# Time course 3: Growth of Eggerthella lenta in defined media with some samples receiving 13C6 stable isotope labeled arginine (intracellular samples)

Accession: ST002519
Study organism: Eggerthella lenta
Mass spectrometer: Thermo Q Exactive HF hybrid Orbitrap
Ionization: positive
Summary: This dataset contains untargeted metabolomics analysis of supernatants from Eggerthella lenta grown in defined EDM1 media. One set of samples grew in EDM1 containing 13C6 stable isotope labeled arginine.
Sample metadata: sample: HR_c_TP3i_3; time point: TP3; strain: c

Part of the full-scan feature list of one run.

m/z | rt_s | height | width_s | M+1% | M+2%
368.794 | 74 | 9.6e4 | 5 | - | -
262.877 | 74 | 8.3e4 | 4 | - | -
320.884 | 74 | 7.5e4 | 4 | - | -
213.168 | 74 | 7.2e4 | 3 | - | -
171.185 | 74 | 7.0e4 | 24 | - | -
82.228 | 74 | 6.8e4 | 6 | - | -
214.150 | 74 | 2.7e5 | 5 | - | -
359.946 | 74 | 2.7e5 | 3 | - | -
400.973 | 74 | 2.5e5 | 3 | - | -
141.991 | 74 | 1.1e5 | 4 | - | -
302.916 | 74 | 1.0e5 | 7 | - | -
163.965 | 74 | 1.0e5 | 13 | - | -
390.838 | 74 | 8.7e4 | 8 | - | -
148.112 | 74 | 8.1e4 | 9 | - | -
474.846 | 74 | 5.7e4 | 3 | - | -
212.212 | 75 | 2.0e5 | 21 | - | -
112.018 | 75 | 1.6e5 | 16 | - | -
316.797 | 75 | 1.5e5 | 7 | - | -
182.939 | 75 | 1.2e5 | 13 | - | -
240.032 | 75 | 1.2e5 | 3 | - | -
111.985 | 75 | 1.1e5 | 9 | - | -
232.027 | 75 | 1.1e5 | 6 | - | -
400.822 | 75 | 9.7e4 | 18 | - | -
140.992 | 75 | 9.6e4 | 33 | - | -
165.139 | 75 | 8.4e4 | 28 | - | -
293.882 | 75 | 8.2e4 | 2 | - | -
300.920 | 75 | 6.2e4 | 4 | - | -
169.170 | 75 | 4.9e5 | 21 | - | -
114.069 | 75 | 2.0e5 | 11 | - | -
183.002 | 75 | 1.3e5 | 12 | - | -
117.980 | 75 | 1.3e5 | 11 | - | -
140.107 | 75 | 1.3e5 | 17 | - | -
143.981 | 75 | 1.2e5 | 9 | - | -
187.985 | 75 | 1.1e5 | 32 | - | -
97.065 | 75 | 9.3e4 | 14 | - | -
309.254 | 75 | 7.8e4 | 8 | - | -
209.138 | 76 | 2.7e5 | 4 | - | -
114.083 | 76 | 1.5e5 | 3 | - | -
126.128 | 76 | 1.5e5 | 31 | - | -
214.977 | 76 | 8.0e4 | 5 | - | -
